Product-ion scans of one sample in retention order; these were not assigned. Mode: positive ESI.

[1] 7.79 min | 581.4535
Peak m/z|norm. int.
301.2014|1.00
303.2171|0.39
302.2062|0.20
282.2657|0.13
205.0529|0.09
581.4501|0.09
579.3394|0.06
304.2217|0.05
95.0560|0.05

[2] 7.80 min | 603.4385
Peak m/z|norm. int.
325.1999|1.00
323.1848|0.81
601.4800|0.31
326.2019|0.24
319.2158|0.15
324.1855|0.13
279.2179|0.12
327.2115|0.06
205.0487|0.06
600.5070|0.04

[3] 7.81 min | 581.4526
Peak m/z|norm. int.
301.2019|1.00
303.2163|0.30
302.2050|0.17
581.4522|0.15
304.2211|0.09
282.2646|0.06
341.1996|0.05
205.0539|0.05
579.3619|0.05
95.0558|0.04

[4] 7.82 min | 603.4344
Peak m/z|norm. int.
323.1835|1.00
325.2007|0.95
324.1877|0.22
601.4781|0.22
326.2040|0.20
601.5259|0.09
319.2159|0.08
205.0511|0.07
439.1995|0.05
600.4824|0.05

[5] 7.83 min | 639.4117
Peak m/z|norm. int.
323.1837|1.00
325.2003|0.84
639.4059|0.31
326.2026|0.22
324.1843|0.18
301.2030|0.08
310.2954|0.08
637.4952|0.07
636.4960|0.06
205.0553|0.06
121.0757|0.06
200.9568|0.06
89.0317|0.05
603.4417|0.05
636.4491|0.05
362.2027|0.05
303.2115|0.04
637.4599|0.04

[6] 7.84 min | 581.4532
Peak m/z|norm. int.
301.2010|1.00
303.2180|0.27
302.2030|0.23
581.4518|0.18
282.2672|0.14
299.2964|0.11
205.0480|0.08
109.0742|0.07
299.1829|0.06
304.2212|0.05
537.4269|0.05
216.9254|0.05
579.3606|0.05
341.1378|0.04
341.1966|0.04
326.2617|0.04

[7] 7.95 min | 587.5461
Peak m/z|norm. int.
587.5461|1.00
474.3088|0.14
585.4394|0.05
585.4732|0.05
200.9556|0.04
475.3036|0.04
362.1790|0.03
418.2448|0.03
178.9728|0.03
306.2301|0.03
530.3838|0.03
184.9584|0.03
135.0554|0.02
437.1907|0.02
133.9925|0.02
205.0461|0.02
585.2877|0.02
119.0585|0.02

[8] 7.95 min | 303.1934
Peak m/z|norm. int.
303.1927|1.00
260.1493|0.16
287.2008|0.15
285.1828|0.11
231.1261|0.09
135.0685|0.08
110.0310|0.08
261.1528|0.08
138.0311|0.07
204.0883|0.07
288.1803|0.06
213.1142|0.06
242.1337|0.06
232.1521|0.05
244.1539|0.05
217.1041|0.05
202.1402|0.05
184.9593|0.05

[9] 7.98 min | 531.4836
Peak m/z|norm. int.
531.4819|1.00
178.9704|0.09
529.3670|0.06
200.9589|0.05
529.4451|0.05
365.0977|0.04
158.9436|0.03
123.0151|0.03
162.0317|0.03
205.0512|0.03
200.8423|0.03
297.1027|0.02
213.1349|0.02
289.1083|0.02

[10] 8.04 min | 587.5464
Peak m/z|norm. int.
587.5459|1.00
306.2292|0.11
585.4563|0.06
260.2193|0.05
542.4963|0.04
205.0517|0.03
184.9564|0.03
584.4680|0.03
288.2217|0.03
218.1366|0.03
278.2346|0.02
459.3206|0.02
351.1535|0.02
585.3328|0.02
173.1112|0.02
133.9927|0.02
240.9469|0.02
255.0789|0.02

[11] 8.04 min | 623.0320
Peak m/z|norm. int.
540.0030|1.00
623.0294|0.93
477.9847|0.36
558.0169|0.31
455.9892|0.22
393.9606|0.20
205.0495|0.18
475.9793|0.15
331.9391|0.13
415.9678|0.12
373.9520|0.11
258.9196|0.11
200.9587|0.08
457.9706|0.08
621.4787|0.08
559.0284|0.08
414.9486|0.08
395.9591|0.08

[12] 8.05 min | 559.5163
Peak m/z|norm. int.
559.5157|1.00
557.4360|0.11
281.1879|0.09
205.0515|0.07
200.9566|0.06
184.9619|0.05
133.9952|0.05
557.4896|0.05
204.0450|0.05
378.9513|0.04
557.3829|0.03
319.1725|0.03
162.0282|0.03
119.0608|0.03
105.0420|0.03
389.0833|0.03

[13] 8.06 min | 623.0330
Peak m/z|norm. int.
623.0338|1.00
540.0045|0.91
477.9867|0.37
558.0139|0.23
393.9632|0.19
475.9909|0.17
415.9685|0.15
413.9705|0.13
351.9521|0.10
205.0499|0.10
331.9481|0.09
192.9867|0.08
621.4496|0.08
455.9792|0.08
494.0053|0.08
541.0060|0.07
621.3715|0.07
395.9615|0.07

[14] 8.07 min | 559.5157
Peak m/z|norm. int.
559.5144|1.00
205.0494|0.11
557.4415|0.07
200.9539|0.05
184.9612|0.04
261.1273|0.04
283.2038|0.03
89.0283|0.03
281.1885|0.03
192.9889|0.03
176.0112|0.03
191.0185|0.03
378.9637|0.03

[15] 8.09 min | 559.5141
Peak m/z|norm. int.
559.5163|1.00
205.0497|0.13
281.1887|0.10
200.9544|0.07
557.4503|0.07
184.9610|0.06
303.2165|0.04
133.0742|0.03
541.6609|0.03
282.1884|0.03
192.9840|0.03
283.1986|0.03
96.8935|0.03
218.0559|0.03
123.0191|0.03
557.3694|0.03

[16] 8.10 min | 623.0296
Peak m/z|norm. int.
623.0318|1.00
540.0049|0.97
477.9854|0.46
558.0178|0.28
475.9890|0.23
393.9592|0.20
289.9333|0.14
455.9856|0.14
205.0506|0.13
331.9455|0.12
541.0023|0.12
258.9222|0.11
621.4209|0.11
353.9478|0.11
311.9347|0.09
559.0138|0.09
290.9080|0.09
395.9617|0.08

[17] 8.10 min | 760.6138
Peak m/z|norm. int.
760.6140|1.00
498.3754|0.38
499.3744|0.14
757.4437|0.10
236.1363|0.10
480.3616|0.09
437.1908|0.08
692.6124|0.07
205.0480|0.07
184.0533|0.06
200.9592|0.06
758.5688|0.05
325.2046|0.05
758.4485|0.05
758.3359|0.04
757.6080|0.04
95.0578|0.04
559.5176|0.04

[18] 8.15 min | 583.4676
Peak m/z|norm. int.
303.2138|1.00
301.2005|0.82
282.2672|0.72
583.4680|0.53
304.2206|0.36
158.9412|0.28
302.2033|0.28
581.3200|0.27
205.0541|0.24
181.0649|0.23
341.1982|0.22
200.9561|0.21
299.2960|0.21
300.1871|0.20
279.1412|0.19
581.4753|0.19
267.1015|0.18
229.1052|0.18

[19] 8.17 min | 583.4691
Peak m/z|norm. int.
303.2154|1.00
301.2000|0.85
282.2660|0.30
581.3689|0.26
583.4725|0.22
200.9544|0.16
304.2220|0.14
220.9353|0.11
305.2218|0.11
205.0470|0.10
175.0102|0.10
581.3240|0.10
192.9832|0.09
197.0575|0.08
184.9609|0.08
158.9430|0.08
252.0949|0.08
178.9757|0.08

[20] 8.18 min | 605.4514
Peak m/z|norm. int.
325.2003|1.00
323.1837|0.79
327.2161|0.52
326.2062|0.22
328.2216|0.15
324.1857|0.11
603.5169|0.08
205.0482|0.08
176.0432|0.08
603.3235|0.07
325.1548|0.07
158.9398|0.07
603.4487|0.07
602.4723|0.06
237.0961|0.05
184.9603|0.05
362.9564|0.05
133.9939|0.05

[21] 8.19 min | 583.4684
Peak m/z|norm. int.
301.2009|1.00
303.2152|0.22
282.2658|0.21
302.2049|0.18
583.4731|0.12
184.9598|0.11
581.3636|0.10
304.2222|0.09
299.2974|0.08
305.2300|0.08
283.2624|0.07
162.0280|0.07
300.2976|0.06
137.0334|0.05
362.9507|0.05
369.1829|0.05
339.1711|0.05
346.9578|0.05

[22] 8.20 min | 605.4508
Peak m/z|norm. int.
323.1858|1.00
327.2158|0.75
325.2006|0.23
324.1891|0.18
328.2199|0.14
205.0537|0.08
603.4099|0.07
176.0477|0.06
326.2053|0.06
602.5803|0.05

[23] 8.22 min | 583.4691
Peak m/z|norm. int.
301.2010|1.00
282.2662|0.26
302.2025|0.18
583.4703|0.15
303.2111|0.14
299.2935|0.13
581.3262|0.12
200.9564|0.10
237.0955|0.09
581.4573|0.09
324.1834|0.08
184.9587|0.07
304.2143|0.07
580.3162|0.06
192.9856|0.06
362.9558|0.06
279.1467|0.06
283.1116|0.06

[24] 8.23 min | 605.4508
Peak m/z|norm. int.
327.2164|1.00
323.1844|0.94
324.1864|0.19
328.2160|0.14
603.4352|0.09
325.1963|0.08
362.9561|0.06
242.9195|0.06
237.0942|0.06
162.0274|0.05
602.5526|0.05
603.5695|0.05
205.0533|0.05

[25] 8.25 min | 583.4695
Peak m/z|norm. int.
301.2038|1.00
583.4694|0.48
282.2672|0.35
581.3635|0.34
302.2071|0.28
581.2964|0.25
200.9549|0.24
305.2293|0.23
581.4676|0.21
341.1960|0.19
303.2201|0.19
281.2792|0.17
133.9954|0.16
184.9628|0.16
537.5341|0.15
306.2391|0.15
338.0461|0.14
176.0892|0.13

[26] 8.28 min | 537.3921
Peak m/z|norm. int.
537.3915|1.00
282.2660|0.22
205.0513|0.11
200.9585|0.11
176.0453|0.10
535.3135|0.08
256.2500|0.08
311.2808|0.07
184.9576|0.07
133.9954|0.06
284.2794|0.06
162.0271|0.06
283.2697|0.05
281.2756|0.05
499.2671|0.05
223.0788|0.04
201.9627|0.04
296.9449|0.04

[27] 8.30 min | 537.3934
Peak m/z|norm. int.
537.3914|1.00
282.2669|0.11
184.9588|0.09
200.9565|0.07
284.2766|0.04
356.9644|0.04
535.3123|0.04
499.2812|0.03
535.3605|0.03
205.0482|0.03
311.2837|0.03
281.2868|0.03
534.3179|0.03
181.0632|0.02
203.0089|0.02
213.9846|0.02
295.0820|0.02
162.0244|0.02

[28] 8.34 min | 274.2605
Peak m/z|norm. int.
274.2599|1.00
205.0491|0.33
256.2472|0.20
88.0470|0.09
106.0588|0.07
272.2446|0.06
272.1343|0.06
100.0478|0.05
102.0577|0.05

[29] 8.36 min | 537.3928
Peak m/z|norm. int.
537.3930|1.00
282.2663|0.13
200.9543|0.07
184.9601|0.05
205.0491|0.04
176.0439|0.03
283.2682|0.03
299.2924|0.03
256.2493|0.03
237.0957|0.02
289.0294|0.02
176.0113|0.01
284.2809|0.01
296.9442|0.01
80.9164|0.01
293.1257|0.01
307.1309|0.01
354.0412|0.01

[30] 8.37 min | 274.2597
Peak m/z|norm. int.
274.2594|1.00
256.2478|0.15
105.0428|0.12
88.0441|0.09
205.0505|0.08
191.0643|0.06
106.0597|0.06
254.2323|0.05
91.0280|0.05
173.1058|0.05
257.2509|0.04
102.0661|0.04

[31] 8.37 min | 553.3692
Peak m/z|norm. int.
551.3510|1.00
550.6276|0.92
551.6353|0.23
200.9576|0.14
184.9573|0.10
162.0290|0.09
158.9424|0.09
551.4478|0.07
205.0550|0.07
298.3298|0.06
313.1671|0.06
202.0257|0.05
184.8649|0.05
301.0119|0.05

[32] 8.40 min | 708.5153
Peak m/z|norm. int.
607.3913|1.00
551.3266|0.87
663.4540|0.83
495.2635|0.75
608.3943|0.46
664.4565|0.42
552.3307|0.34
496.2687|0.21
439.2015|0.12
665.4556|0.11
609.3952|0.09
553.3361|0.08
497.2742|0.06
708.5174|0.04

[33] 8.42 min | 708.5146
Peak m/z|norm. int.
607.3913|1.00
551.3276|0.96
663.4550|0.75
495.2634|0.66
608.3953|0.41
664.4583|0.39
552.3305|0.34
496.2658|0.18
439.1982|0.13
665.4587|0.09
609.3969|0.09
553.3359|0.09

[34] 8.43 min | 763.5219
Peak m/z|norm. int.
101.0423|1.00
760.6096|0.44
761.6147|0.19
498.3715|0.18
499.3806|0.15
102.0446|0.09
200.9566|0.06
607.3885|0.05
104.0788|0.05
236.1329|0.05
480.3692|0.04

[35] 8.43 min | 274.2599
Peak m/z|norm. int.
274.2610|1.00
205.0507|0.21
256.2510|0.20
257.2555|0.08
106.0600|0.08
230.1239|0.07
191.0668|0.06
148.0693|0.05
218.0936|0.05

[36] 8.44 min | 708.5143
Peak m/z|norm. int.
607.3909|1.00
551.3269|0.89
495.2629|0.77
663.4547|0.70
664.4586|0.41
608.3935|0.37
552.3306|0.36
496.2640|0.26
439.1975|0.12
665.4609|0.11
609.3992|0.09
553.3309|0.08
497.2660|0.06
440.2046|0.04

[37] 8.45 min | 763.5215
Peak m/z|norm. int.
101.0427|1.00
760.6125|0.39
761.6163|0.24
498.3773|0.21
104.0791|0.13
480.3663|0.10
102.0466|0.07
499.3794|0.07
236.1322|0.05

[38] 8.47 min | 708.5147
Peak m/z|norm. int.
551.3268|1.00
607.3917|0.99
495.2625|0.80
663.4545|0.75
608.3937|0.43
664.4590|0.38
552.3298|0.38
496.2668|0.30
439.1971|0.13
609.4017|0.08
665.4594|0.07
553.3362|0.06
497.2694|0.05

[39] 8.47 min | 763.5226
Peak m/z|norm. int.
101.0427|1.00
760.6082|0.29
761.6138|0.16
498.3745|0.12
104.0794|0.09
102.0453|0.06

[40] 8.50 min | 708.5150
Peak m/z|norm. int.
607.3914|1.00
551.3273|0.92
663.4558|0.78
495.2632|0.76
608.3948|0.44
664.4587|0.42
552.3303|0.39
496.2671|0.22
439.1984|0.13
665.4623|0.09
609.3986|0.09
553.3331|0.08
497.2729|0.04

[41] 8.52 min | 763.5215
Peak m/z|norm. int.
101.0427|1.00
760.6118|0.14
104.0789|0.11
761.6139|0.08
498.3745|0.08
102.0996|0.05

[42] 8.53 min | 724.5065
Peak m/z|norm. int.
685.4383|1.00
686.4417|0.42
607.3907|0.10
551.3261|0.10
495.2628|0.08
687.4461|0.07
663.4545|0.07

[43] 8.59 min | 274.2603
Peak m/z|norm. int.
274.2595|1.00
205.0497|0.21
256.2460|0.20
106.0595|0.12
184.9592|0.09
102.0633|0.08
254.2379|0.07
105.0437|0.06
88.0464|0.06
150.0804|0.05
205.0782|0.05
233.1179|0.05
174.0558|0.04
230.1279|0.04
218.0912|0.04

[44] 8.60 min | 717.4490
Peak m/z|norm. int.
619.4702|1.00
717.4518|0.65
597.4865|0.65
620.4756|0.44
598.4882|0.37
120.9403|0.22
599.5012|0.16
621.4824|0.13
437.1872|0.09
176.0441|0.09
341.1943|0.08
601.5168|0.08
200.9565|0.07
714.5350|0.07
456.2169|0.07
133.0600|0.06
714.6278|0.06
249.0883|0.06

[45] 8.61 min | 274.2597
Peak m/z|norm. int.
274.2605|1.00
256.2482|0.31
205.0498|0.29
106.0584|0.16
230.2323|0.09
254.2310|0.08
117.0427|0.07
191.0678|0.07
178.0605|0.06
133.9044|0.05
155.0652|0.05
272.1348|0.05
88.0479|0.05
159.0821|0.05
257.2472|0.05
184.9594|0.05
256.1596|0.04

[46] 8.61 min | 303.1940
Peak m/z|norm. int.
303.1935|1.00
287.1967|0.31
260.1478|0.25
285.1818|0.18
232.1504|0.14
214.1434|0.13
184.9594|0.13
270.1716|0.12
135.0684|0.10
244.1519|0.09
200.1248|0.09
153.0775|0.09
217.1066|0.08
242.1366|0.08
91.0275|0.08
151.0656|0.08
85.0462|0.08
261.1543|0.07

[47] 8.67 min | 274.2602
Peak m/z|norm. int.
274.2602|1.00
256.2473|0.16
88.0458|0.13
205.0470|0.11
254.2332|0.10
230.2315|0.09
117.0449|0.07
105.0435|0.06
106.0585|0.05
205.0840|0.05
102.0618|0.05
91.0251|0.04
227.0302|0.04
184.9599|0.04

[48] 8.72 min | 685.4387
Peak m/z|norm. int.
685.4388|1.00
615.4961|0.50
683.4349|0.26
616.4971|0.19
559.5119|0.10
176.0484|0.05
617.5012|0.04
200.9541|0.04
683.6235|0.04
205.0461|0.04
258.9642|0.03
90.9469|0.03
683.5577|0.03
176.0069|0.03
240.9478|0.03
179.0453|0.03
226.9385|0.03
682.4758|0.03

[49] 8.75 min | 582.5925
Peak m/z|norm. int.
282.2667|1.00
299.2941|0.44
281.2816|0.28
283.2700|0.21
537.5342|0.14
300.2939|0.08
538.5281|0.06

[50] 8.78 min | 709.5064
Peak m/z|norm. int.
641.5126|1.00
607.3906|0.66
551.3243|0.57
642.5164|0.56
663.4549|0.51
495.2648|0.44
552.3313|0.25
608.3934|0.17
496.2697|0.13
664.4572|0.12
706.5090|0.11
707.4952|0.10
597.4958|0.09
200.9567|0.08
707.5559|0.08
123.0161|0.07
439.1992|0.07
643.5187|0.06

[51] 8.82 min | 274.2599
Peak m/z|norm. int.
274.2599|1.00
205.0499|0.33
125.0690|0.10
206.0542|0.08
105.0436|0.07
230.1227|0.07
102.0621|0.07
256.2502|0.06
129.0454|0.06
106.0567|0.06
151.0647|0.06
155.0636|0.06
144.0560|0.06
184.9605|0.06

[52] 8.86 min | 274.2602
Peak m/z|norm. int.
274.2598|1.00
205.0488|0.27
256.2491|0.11
206.0540|0.07
191.0692|0.07
102.0639|0.07
254.2321|0.06
106.0581|0.06
184.9597|0.05
230.2298|0.05
233.1147|0.05
233.1566|0.05

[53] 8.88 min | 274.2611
Peak m/z|norm. int.
274.2613|1.00
256.2461|0.18
205.0521|0.18
205.0865|0.12
88.0468|0.11
230.1228|0.09
218.0932|0.09
227.0353|0.09
179.0642|0.07
106.0608|0.06
117.0440|0.06
257.2483|0.06
184.9585|0.06
91.0272|0.06
129.0482|0.05
149.0456|0.05

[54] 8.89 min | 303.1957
Peak m/z|norm. int.
303.1944|1.00
260.1522|0.33
285.1808|0.18
184.9596|0.15
232.1548|0.11
217.1029|0.10
135.0668|0.08
138.0283|0.08
248.1471|0.08
287.1939|0.08
163.0645|0.08
286.1808|0.07
110.0301|0.07
136.0703|0.06
288.1876|0.06
86.0278|0.06
257.1897|0.06
110.0473|0.05

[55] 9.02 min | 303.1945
Peak m/z|norm. int.
303.1945|1.00
287.1964|0.40
260.1507|0.20
285.1840|0.16
110.0319|0.16
153.0799|0.13
232.1511|0.11
138.0325|0.10
217.1051|0.09
286.1922|0.09
262.1625|0.08
133.0766|0.08
288.1968|0.08
214.1387|0.07
109.0725|0.07
189.1149|0.07
213.1093|0.07
184.9609|0.07

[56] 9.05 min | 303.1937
Peak m/z|norm. int.
303.1945|1.00
287.1962|0.18
184.9586|0.17
260.1515|0.17
285.1783|0.16
232.1520|0.10
152.0468|0.09
213.1084|0.09
138.0315|0.09
135.0667|0.08
185.1116|0.08
269.1873|0.07
203.1306|0.07
215.1240|0.06
110.0303|0.06
153.0791|0.06
288.1913|0.06
217.1030|0.05

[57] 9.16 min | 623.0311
Peak m/z|norm. int.
623.0311|1.00
540.0029|0.95
558.0158|0.36
477.9862|0.32
455.9820|0.22
475.9843|0.20
415.9649|0.16
393.9660|0.13
413.9718|0.13
478.9877|0.13
541.0035|0.09
289.9306|0.07
351.9482|0.06
353.9525|0.05
176.0457|0.05
331.9450|0.05
125.9641|0.05
457.9793|0.05

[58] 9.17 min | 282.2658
Peak m/z|norm. int.
240.2517|1.00
282.2645|0.24
152.0334|0.22
238.2353|0.13
83.0543|0.09
210.8676|0.08
97.0729|0.07
241.2528|0.07
69.0374|0.06
213.9884|0.06
189.1101|0.06
202.8468|0.06
221.2090|0.06

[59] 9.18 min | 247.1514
Peak m/z|norm. int.
124.0616|1.00
148.0633|0.34
125.0648|0.14
107.0303|0.07
83.0304|0.06
165.0901|0.05
158.9402|0.05

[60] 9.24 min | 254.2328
Peak m/z|norm. int.
212.2188|1.00
213.2214|0.17
210.2034|0.16
254.2324|0.16
69.0372|0.10
83.0551|0.10
123.0919|0.10
124.0127|0.09
95.0568|0.09
142.1363|0.08
86.0661|0.07
128.1170|0.06
172.0680|0.05
213.0916|0.04
211.2023|0.04
137.1074|0.04

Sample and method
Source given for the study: Several mushrooms species
Mass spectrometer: impact HD
Material: mushroom fruiting body tissue
Extract: methanol
Setting: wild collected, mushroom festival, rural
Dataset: Mount Pisgah Mushrooms 2019 Samples
Keywords: Mushrooms, Mount Pisgah
MassIVE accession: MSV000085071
